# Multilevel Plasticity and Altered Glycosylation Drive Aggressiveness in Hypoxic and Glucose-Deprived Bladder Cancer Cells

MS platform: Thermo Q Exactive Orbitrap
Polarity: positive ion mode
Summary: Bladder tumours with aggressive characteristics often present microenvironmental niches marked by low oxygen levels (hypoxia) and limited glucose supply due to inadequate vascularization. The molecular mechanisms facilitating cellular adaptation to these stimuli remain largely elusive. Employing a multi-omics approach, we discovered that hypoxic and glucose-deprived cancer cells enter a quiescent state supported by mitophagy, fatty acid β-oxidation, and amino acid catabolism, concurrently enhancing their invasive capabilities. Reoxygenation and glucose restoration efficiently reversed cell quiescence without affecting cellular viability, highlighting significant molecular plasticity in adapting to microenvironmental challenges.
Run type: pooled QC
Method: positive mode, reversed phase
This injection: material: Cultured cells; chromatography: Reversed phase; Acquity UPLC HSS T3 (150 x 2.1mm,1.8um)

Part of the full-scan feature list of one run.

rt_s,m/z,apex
954,98.539,9.4e4
954,404.816,8.8e4
956,170.469,1.8e5
956,96.961,1.1e5
957,242.035,2.5e5
957,249.970,2.1e5
957,186.009,2.0e5
957,109.990,1.8e5
957,153.983,1.4e5
957,153.998,1.1e5
957,98.487,1.1e5
957,171.999,1.0e5
957,115.968,1.0e5
957,89.485,9.9e4
958,113.996,3.4e5
958,167.982,3.1e5
958,147.971,2.8e5
958,214.004,2.1e5
958,131.006,1.9e5
958,127.967,1.7e5
958,130.961,1.7e5
958,173.013,1.6e5
958,130.972,1.4e5
958,90.006,1.2e5
958,175.054,1.2e5
958,148.958,1.2e5
958,172.990,1.1e5
959,102.016,2.5e5
959,170.981,2.5e5
959,206.434,2.3e5
959,136.028,2.0e5
959,259.050,1.4e5
959,214.456,1.4e5
959,199.013,1.3e5
959,139.021,1.0e5
959,128.912,8.7e4
960,113.931,3.6e5
960,130.926,2.7e5
960,89.510,1.2e5
962,172.993,3.0e5
962,113.968,2.7e5
962,130.972,2.3e5
962,494.811,2.2e5
962,202.948,2.1e5
962,273.893,2.0e5
962,208.420,1.6e5
962,120.028,1.2e5
962,237.935,1.2e5
962,154.997,1.1e5
962,162.998,9.2e4
963,130.961,2.1e5
963,139.982,2.0e5
963,234.947,1.3e5
963,231.055,1.3e5
963,470.812,1.2e5
963,132.965,1.1e5
963,131.964,9.0e4
964,113.997,3.2e5
964,113.961,2.5e5
964,120.059,1.6e5
964,265.981,1.5e5
964,102.948,9.3e4
964,102.022,7.8e4
965,130.962,2.1e5
965,113.952,1.6e5
965,132.971,1.5e5
965,130.951,1.4e5
965,257.071,1.2e5
965,120.060,1.1e5
965,171.969,9.6e4
967,303.884,3.6e5
967,141.965,1.4e5
967,195.949,1.2e5
967,136.005,1.1e5
967,236.034,8.3e4
968,396.086,1.1e5
968,162.100,7.6e4
969,131.007,2.6e5
969,136.064,2.5e5
969,128.990,8.7e4
970,136.016,2.3e5
970,139.020,1.2e5
970,144.966,8.8e4
970,195.138,6.5e4
971,194.926,1.2e5
971,141.952,1.2e5
971,120.028,1.0e5
971,110.961,8.7e4
973,218.024,1.1e5
974,210.933,9.1e4
974,128.912,8.8e4
975,277.898,9.0e4
975,128.956,8.1e4
975,126.972,8.0e4
975,102.022,7.1e4
975,108.045,6.9e4
977,251.914,1.4e5
977,130.950,1.2e5
978,141.964,1.8e5
978,141.954,9.8e4
978,127.047,9.2e4
979,97.102,8.3e4
979,90.092,7.7e4
979,183.138,6.7e4
980,135.980,1.9e5
980,113.933,1.8e5
980,130.928,1.6e5
980,119.990,9.4e4
980,160.987,8.3e4
982,143.963,8.5e4
982,100.084,8.1e4
982,207.985,8.0e4
982,127.021,7.2e4
982,150.091,6.8e4
982,162.055,6.7e4
982,392.287,5.8e4
984,135.979,2.7e5
984,113.960,1.8e5
984,136.005,1.6e5
984,130.961,1.6e5
984,113.951,1.4e5
984,193.088,8.9e4
984,120.010,7.8e4
984,149.045,6.8e4
984,84.012,6.6e4
985,99.014,3.9e5
985,77.501,8.6e4
985,121.008,8.5e4
986,136.031,7.6e4
988,86.506,7.9e4
988,116.972,7.6e4
988,168.124,6.4e4
989,142.004,1.2e5
989,120.028,6.9e4
989,128.990,6.3e4
992,204.008,1.0e5
992,119.029,9.7e4
992,104.043,7.4e4
992,258.897,7.1e4
992,131.964,6.7e4
993,98.516,8.7e4
993,109.011,8.3e4
993,110.060,8.2e4
993,70.515,6.6e4
993,209.154,6.1e4
994,292.060,8.7e4
994,141.954,8.2e4
994,184.986,7.7e4
994,201.061,7.2e4
995,141.953,1.3e5
995,105.034,6.7e4
998,195.949,9.2e4
998,512.476,9.1e4
998,194.926,8.0e4
999,100.932,7.4e4
999,106.992,7.0e4
1000,141.965,2.0e5
1000,142.035,8.7e4
1000,120.028,8.5e4
1000,297.925,6.9e4
1002,99.014,3.5e5
1002,119.040,7.5e4
1002,294.863,7.1e4
1002,184.004,6.7e4
1003,113.960,1.6e5
1003,171.102,7.6e4
1003,111.024,6.9e4
1003,136.084,6.6e4
1004,136.016,2.5e5
1004,156.974,1.0e5
1004,246.862,7.9e4
1004,161.012,6.6e4
1006,119.050,9.9e4
1006,396.086,6.8e4
1007,144.966,7.9e4
1007,258.897,6.8e4
1008,139.020,9.7e4
1008,172.112,8.8e4
1008,115.968,8.2e4
1008,232.014,7.8e4
1008,136.030,7.7e4
1008,175.988,7.2e4
1008,120.028,6.6e4
1009,99.014,3.4e5
1011,97.102,9.3e4
1011,106.943,9.1e4
1011,113.970,8.9e4
1011,379.084,8.0e4
1011,195.138,7.4e4
1011,132.977,5.9e4
1012,160.972,1.2e5
1012,115.539,1.1e5
1012,207.985,7.9e4
1013,130.971,1.2e5
1013,146.997,9.2e4
1013,164.115,8.2e4
1013,127.047,8.1e4
1014,173.014,7.9e4
1014,247.206,7.5e4
1014,160.970,7.3e4
